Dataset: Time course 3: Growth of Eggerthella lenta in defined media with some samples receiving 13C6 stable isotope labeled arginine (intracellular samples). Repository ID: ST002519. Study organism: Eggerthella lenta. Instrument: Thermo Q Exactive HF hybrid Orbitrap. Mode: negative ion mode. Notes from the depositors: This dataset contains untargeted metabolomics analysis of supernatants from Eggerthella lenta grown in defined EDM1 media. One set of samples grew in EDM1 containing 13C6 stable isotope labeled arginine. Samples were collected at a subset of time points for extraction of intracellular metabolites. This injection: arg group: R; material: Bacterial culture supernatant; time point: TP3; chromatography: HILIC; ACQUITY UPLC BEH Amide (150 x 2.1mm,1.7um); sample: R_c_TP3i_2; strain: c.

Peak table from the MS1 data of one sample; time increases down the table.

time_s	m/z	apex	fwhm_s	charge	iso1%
432	202.8576	2.9e4	17	-	-
432	189.9317	2.4e4	38	-	-
432	243.8996	2.3e4	10	-	-
432	327.8595	2.3e4	13	-	-
432	336.8593	1.9e4	13	-	-
432	307.8965	1.5e4	11	-	-
432	113.9485	1.4e4	22	-	-
432	340.8364	1.3e4	5	-	-
432	307.8812	1.3e4	16	-	-
433	148.9188	3.3e4	23	-	-
433	92.9291	1.5e4	9	-	-
433	235.9193	1.3e4	6	-	-
434	217.8542	4.9e4	21	-	-
434	335.9123	2.3e4	19	-	-
434	388.8422	1.8e4	27	-	-
434	157.8629	1.6e4	8	-	-
434	340.8595	1.5e4	8	-	-
435	116.9323	3.7e4	6	-	-
435	337.8880	1.5e4	14	-	-
435	144.0455	1.3e4	18	-	-
435	245.8950	1.2e4	9	-	-
435	159.8869	1.1e4	8	-	-
435	194.8558	3.3e4	8	-	-
435	379.8213	1.3e4	9	-	-
435	309.8569	1.2e4	17	-	-
436	235.8203	2.1e4	10	-	-
437	244.8488	1.2e5	19	-	-
437	295.8314	3.1e4	22	-	-
437	196.8533	2.8e4	9	-	-
437	338.8595	2.3e4	22	-	-
437	134.9226	2.0e4	22	-	-
437	174.8640	1.9e4	10	-	-
437	101.9521	1.8e4	19	-	-
437	226.9095	1.8e4	8	-	-
437	209.9192	1.6e4	10	-	-
437	212.0693	1.4e4	3	-	-
437	272.8835	1.2e4	20	-	-
437	144.9552	1.2e5	3	1	12
437	167.8368	7.9e4	10	-	-
437	116.9515	5.9e4	6	1	14
437	128.9597	5.8e4	22	-	-
437	91.0195	4.5e4	3	-	-
437	212.9110	3.6e4	33	-	-
437	311.8338	3.6e4	26	-	-
437	236.8173	3.0e4	10	-	-
437	310.8420	2.3e4	22	-	-
437	116.9434	2.0e4	13	-	-
437	61.9970	1.7e4	22	-	-
437	216.8809	1.5e4	6	-	-
437	148.9391	1.3e4	26	-	-
438	161.9137	1.4e5	24	-	-
438	234.8200	9.2e4	10	-	-
438	201.8592	7.5e4	19	-	-
438	171.8315	4.6e4	10	-	-
438	245.8491	2.7e4	19	-	-
438	314.8349	1.8e4	19	-	-
438	262.9121	1.6e4	6	-	-
438	222.8411	1.1e4	15	-	-
439	198.8645	3.9e4	19	-	-
439	188.9332	2.8e4	37	-	-
439	334.8923	2.2e4	19	-	-
439	389.8112	1.5e4	6	-	-
439	342.8551	1.4e4	12	-	-
439	242.8546	1.3e4	24	-	-
439	253.7943	1.1e4	6	-	-
439	144.9298	7.6e4	17	-	-
439	116.9052	6.5e4	18	-	-
439	116.9961	2.6e4	20	-	-
439	155.0099	2.3e4	3	-	-
439	115.5702	1.2e4	3	-	-
440	214.8595	2.8e4	17	-	-
440	119.9243	2.4e4	28	-	-
440	101.9373	2.0e4	14	-	-
440	185.9113	1.1e4	6	-	-
441	178.9033	3.1e4	35	-	-
441	225.9061	1.2e4	5	-	-
441	273.8913	1.5e5	32	-	-
441	293.9745	6.1e4	4	-	-
441	157.9313	3.7e4	13	-	-
441	171.9107	3.5e4	16	-	-
441	295.9747	3.1e4	5	-	-
441	230.9667	2.2e4	5	-	-
441	101.9149	1.7e4	12	-	-
441	297.9700	1.5e4	3	-	-
441	188.9419	1.4e4	5	-	-
441	216.8767	1.4e4	7	-	-
441	116.2730	1.3e4	5	-	-
441	100.6487	1.2e4	5	-	-
441	231.9386	1.1e4	8	-	-
442	229.9011	5.0e4	26	-	-
442	192.9114	4.5e4	28	-	-
442	90.9885	3.3e4	12	-	-
442	84.9387	2.5e4	19	-	-
442	101.9242	2.5e4	9	-	-
442	101.9528	1.9e4	18	-	-
442	336.8590	1.5e4	14	-	-
442	236.9295	1.5e4	15	-	-
442	78.9591	1.4e4	15	-	-
442	173.9218	1.2e4	8	-	-
443	73.0295	5.6e4	52	-	-
443	83.9308	3.6e4	25	-	-
443	128.9286	3.4e4	26	-	-
443	168.9811	1.9e4	31	-	-
443	284.8414	1.9e4	19	-	-
443	130.0510	1.7e5	13	-	-
443	118.9269	1.0e5	36	-	-
443	132.9002	7.6e4	33	-	-
443	256.8465	4.1e4	19	-	-
443	196.9032	3.9e4	33	-	-
443	336.8915	3.0e4	10	-	-
443	147.9273	2.9e4	29	-	-
443	193.0700	2.3e4	16	-	-
443	242.8730	2.1e4	7	-	-
443	196.8534	2.1e4	6	-	-
443	195.9138	1.9e4	16	-	-
443	275.8881	1.7e4	30	-	-
443	239.8715	1.6e4	3	-	-
443	196.9100	1.5e4	26	-	-
443	187.8889	1.5e4	25	-	-
443	175.9087	1.3e4	15	-	-
443	293.1763	1.2e4	13	-	-
443	185.9161	1.2e4	6	-	-
444	285.9088	1.6e5	30	-	-
444	145.9268	1.0e5	40	-	-
444	143.9156	6.7e4	31	-	-
444	137.8918	5.4e4	22	-	-
444	97.9314	3.0e4	33	-	-
444	116.9338	2.5e4	4	-	-
444	196.8948	2.4e4	33	-	-
444	340.7964	2.2e4	18	-	-
444	238.8703	1.9e4	30	-	-
444	174.8872	1.9e4	24	-	-
444	261.8512	1.9e4	29	-	-
444	138.8901	1.8e4	31	-	-
444	334.7980	1.6e4	14	-	-
444	337.8879	1.5e4	13	-	-
444	262.9120	1.3e4	15	-	-
445	96.9697	7.9e4	35	-	-
445	100.9375	7.3e4	11	-	-
445	118.0226	7.3e4	35	-	-
445	144.9305	6.8e4	12	-	-
445	100.9405	3.1e4	8	-	-
446	100.9140	1.1e5	8	-	-
446	115.9256	1.0e5	17	-	-
446	134.8653	5.6e4	13	-	-
446	403.8790	4.1e4	20	-	-
446	353.8964	3.2e4	15	-	-
446	128.0617	2.1e4	21	-	-
446	231.8715	2.0e4	30	-	-
446	114.0197	1.9e4	55	-	-
446	338.7955	1.8e4	24	-	-
446	185.9113	1.6e4	11	-	-
446	337.7968	1.5e4	17	-	-
446	133.9237	1.2e4	17	-	-
446	137.0243	1.2e4	14	-	-
446	136.8985	1.1e4	17	-	-
446	335.8913	1.7e5	32	-	-
446	195.9059	1.4e5	33	-	-
446	115.9166	1.0e5	12	-	-
446	132.8679	7.9e4	13	-	-
446	100.9303	7.1e4	8	-	-
446	169.8341	6.5e4	12	-	-
446	167.8367	5.5e4	12	-	-
446	171.8315	3.7e4	10	-	-
446	289.8858	3.5e4	24	-	-
446	234.8723	1.9e4	26	-	-
446	257.9138	1.8e4	34	-	-
446	156.0304	1.7e4	15	-	-
446	385.8687	1.6e4	17	-	-
447	239.9032	1.1e5	26	-	-
447	144.9169	6.2e4	17	-	-
447	313.8368	5.3e4	24	-	-
447	174.9561	2.6e4	18	-	-
447	299.9193	1.5e4	31	-	-
447	574.7612	1.3e4	3	-	-
448	333.8964	1.5e4	32	-	-
448	291.8747	1.4e4	6	-	-
448	221.9142	1.4e4	5	-	-
448	506.7731	1.2e4	8	-	-
448	162.9138	1.5e4	24	-	-
449	286.9091	1.2e4	10	-	-
450	201.9062	4.5e4	23	-	-
450	118.9327	3.8e4	22	-	-
450	131.0350	3.5e4	30	-	-
450	260.9164	3.5e4	17	-	-
450	119.9470	3.2e4	9	-	-
450	115.9293	2.6e4	6	-	-
450	128.0628	2.0e4	22	-	-
450	123.9021	1.6e4	8	-	-
450	317.8807	1.5e4	12	-	-
450	116.9065	4.3e4	6	-	-
450	134.9244	1.7e4	10	-	-
450	82.9720	1.4e4	18	-	-
450	194.9560	1.2e4	20	-	-
451	115.9240	1.4e5	6	-	-
451	115.9270	6.9e4	10	-	-
451	122.9756	2.7e4	22	-	-
451	92.9290	1.3e4	11	-	-
451	406.8473	1.2e4	6	-	-
452	144.8927	8.0e4	8	-	-
452	144.9304	5.6e4	19	-	-
452	209.9192	1.5e4	11	-	-
452	144.9774	1.4e4	11	-	-
452	116.2731	1.3e4	8	-	-
453	100.9518	1.1e5	9	-	-
453	100.9376	4.9e4	16	-	-
453	100.9281	3.9e4	5	-	-
453	98.9720	2.5e4	21	-	-
453	216.8770	1.6e4	4	-	-
453	248.8872	1.5e4	4	-	-
453	472.8346	1.3e4	8	-	-
453	115.5699	1.2e4	10	-	-
453	329.8390	1.1e4	10	-	-
454	171.9470	4.5e4	19	-	-
454	240.8710	2.9e4	20	-	-
454	237.8714	2.0e4	33	-	-
454	164.0353	1.2e4	45	-	-
455	164.9570	4.1e4	15	-	-
455	375.8785	2.2e4	10	-	-
455	170.8710	1.3e4	12	-	-
455	184.9160	8.1e4	24	-	-
455	258.9160	7.8e4	16	-	-
455	272.8835	5.0e4	4	-	-
455	104.9539	2.2e4	10	-	-
455	443.8658	2.1e4	6	-	-
455	208.9349	1.7e4	6	-	-
455	421.8841	1.6e4	14	-	-
455	264.9347	1.3e4	6	-	-
455	232.9447	1.3e4	9	-	-
456	130.0509	1.3e5	6	-	-
456	172.9579	9.1e4	5	-	-
456	218.9635	4.8e4	4	-	-
456	102.9569	4.7e4	15	-	-
456	332.9223	1.4e4	6	-	-
456	273.8834	1.4e4	4	-	-
456	254.9269	1.2e4	6	-	-
457	115.9427	1.3e5	6	-	-
457	320.8910	3.2e4	4	-	-
457	371.9012	2.4e4	12	-	-
457	303.9137	1.8e4	9	-	-
457	197.9634	1.7e4	6	-	-
457	248.0543	1.5e4	5	-	-
457	265.9508	1.2e4	6	-	-
457	316.0418	2.4e4	5	-	-
457	238.9319	1.7e4	8	-	-
457	374.9069	1.6e4	13	-	-
457	439.8889	1.3e4	13	-	-
458	144.9308	3.4e4	6	-	-
458	333.9385	2.0e4	18	-	-
458	274.8852	1.3e4	9	-	-
458	400.9097	1.3e4	12	-	-
458	468.8969	1.2e4	8	-	-
459	183.0823	1.1e4	23	-	-
460	100.9390	2.6e4	7	-	-
460	792.8616	6.2e4	4	-	-
460	758.8671	4.6e4	3	-	-
460	690.8798	3.6e4	5	-	-
460	860.8486	2.5e4	4	-	-
460	622.8922	2.2e4	3	-	-
460	84.9908	1.4e4	13	-	-
461	656.8864	1.2e5	6	1	13
461	724.8738	9.5e4	6	1	11
461	826.8545	1.9e4	3	-	-
462	144.9167	3.1e4	12	-	-
462	144.9565	7.5e4	5	-	-
462	129.0194	4.8e4	55	-	-
462	215.9970	4.4e4	4	-	-
462	132.0302	2.1e4	6	-	-
462	172.0073	1.7e4	9	-	-
462	126.0309	1.7e4	30	-	-
462	147.9470	1.7e4	10	-	-
462	546.8364	1.5e4	8	-	-
462	201.9577	1.4e4	34	-	-
462	112.0404	1.3e4	16	-	-
463	192.0667	1.6e5	103	-	-
463	174.9262	1.4e5	28	-	-
463	98.0248	1.4e5	35	-	-
463	119.0350	5.2e4	31	-	-
463	112.9993	4.0e4	70	-	-
463	410.8611	3.5e4	5	-	-
463	114.0561	2.8e4	6	-	-
463	198.9943	2.8e4	5	-	-
463	478.8485	2.0e4	9	-	-
463	158.0459	1.2e4	29	-	-
463	442.8945	1.2e4	9	-	-
463	532.8668	1.1e4	5	-	-
463	510.8818	1.1e4	9	-	-
464	181.0719	3.3e4	5	-	-
464	342.8730	3.0e4	11	-	-
464	530.8665	2.4e4	5	-	-
464	394.8910	1.6e5	7	1	10
464	326.9036	1.1e5	27	-	-
464	171.9318	7.4e4	9	-	-
464	462.8788	5.6e4	5	-	-
464	130.9365	3.0e4	7	-	-
464	598.8539	2.5e4	4	-	-
464	306.9193	2.3e4	11	-	-
464	252.9037	2.1e4	27	-	-
464	117.0557	2.0e4	13	-	-
464	388.8789	1.7e4	6	-	-
464	265.9508	1.5e4	9	-	-
464	464.8794	1.3e4	7	-	-
464	469.9137	1.2e4	10	-	-
465	116.9527	1.9e4	8	-	-
465	98.9069	1.5e4	17	-	-
465	401.9261	1.5e4	11	-	-
466	322.9143	1.2e4	18	-	-
467	225.8976	1.7e4	50	-	-
467	118.0510	1.3e5	9	-	-
467	115.9431	8.3e4	4	-	-
467	91.0194	5.2e4	4	-	-
467	173.9672	1.6e4	13	-	-
467	384.8624	1.5e4	5	-	-
467	115.9290	1.5e4	6	-	-
467	232.9447	1.3e4	25	-	-
467	92.0255	1.1e4	28	-	-
468	258.9160	1.0e5	27	-	-
468	100.9519	4.8e4	4	-	-
468	116.9513	3.1e4	4	-	-
468	472.8344	1.8e4	14	-	-
468	375.8783	1.5e4	17	-	-
468	443.8656	1.3e4	8	-	-
468	316.8747	1.1e4	19	-	-
469	146.9686	2.2e4	12	-	-
469	254.9267	1.2e4	28	-	-
470	102.9488	4.5e4	28	-	-
470	188.9333	3.9e4	28	-	-
470	328.9040	3.2e4	28	-	-
470	236.9530	1.9e4	9	-	-
470	146.9324	1.8e4	7	-	-
470	474.8349	1.5e4	15	-	-
470	219.9920	1.4e4	3	-	-
470	219.9501	1.2e4	11	-	-
470	272.8834	1.1e4	19	-	-
470	421.8841	1.1e4	17	-	-
471	118.9242	8.3e4	53	-	-
471	144.9546	4.4e4	10	-	-
471	224.9086	2.6e4	28	-	-
471	113.0083	2.2e4	4	-	-
471	101.9809	1.6e4	87	-	-
471	117.0431	1.4e4	3	-	-
471	173.9681	1.3e4	9	-	-
472	115.8985	8.3e4	6	-	-
472	195.9059	6.0e4	76	1	10
472	100.9162	2.8e4	7	-	-
472	408.8237	2.1e4	23	-	-
472	146.9980	1.8e4	11	-	-
472	104.9539	1.6e4	27	-	-
472	182.8966	1.5e4	10	-	-
472	189.9317	1.5e4	53	-	-
472	217.9011	1.2e4	22	-	-
472	403.8789	1.6e4	22	-	-
472	332.8696	1.2e4	23	-	-
473	128.0717	1.1e4	25	-	-
474	144.9315	2.7e4	4	-	-
474	91.0070	2.1e4	11	-	-
474	118.9327	1.9e4	44	-	-
475	137.8919	2.0e4	22	-	-
475	164.8976	1.8e4	27	-	-
475	201.8592	1.2e4	23	-	-
475	290.8538	1.1e4	25	-	-
475	136.8917	1.6e5	21	-	-
475	163.8975	1.4e5	28	-	-
475	223.9087	1.2e5	28	-	-
475	312.8364	8.9e4	17	1	20
475	229.9011	7.3e4	23	-	-
475	118.9269	6.5e4	91	-	-
475	200.8590	3.9e4	21	-	-
475	199.8512	3.8e4	22	-	-
475	260.9163	3.3e4	24	-	-
475	212.9110	3.1e4	20	-	-
475	178.9033	2.3e4	47	-	-
475	121.9046	1.9e4	25	-	-
475	183.9344	1.7e4	23	-	-
475	353.8964	1.6e4	25	-	-
475	119.9243	1.5e4	22	-	-
475	212.0174	1.4e4	7	-	-
475	307.8563	1.3e4	18	-	-
475	217.8542	1.3e4	30	-	-
475	143.0543	1.2e4	21	-	-
476	118.0510	1.6e5	14	-	-
476	114.9341	1.1e5	17	-	-
476	192.9288	7.6e4	27	-	-
476	335.8914	6.4e4	24	-	-
476	165.8944	5.4e4	27	-	-
476	119.9076	4.8e4	25	-	-
476	285.9087	4.2e4	26	-	-
476	136.8631	2.5e4	27	-	-
476	185.9113	1.6e4	17	-	-
476	244.8488	1.5e4	14	-	-
476	238.8702	1.5e4	60	-	-
476	161.9354	1.4e4	4	-	-
476	194.8559	1.3e4	22	-	-
476	336.8592	1.3e4	14	-	-
476	310.8421	1.2e4	6	-	-
476	218.8535	1.1e4	21	-	-
477	177.9032	1.3e5	28	-	-
477	207.9312	3.2e4	48	-	-
477	256.8464	3.1e4	24	-	-
477	229.8744	1.8e4	25	-	-
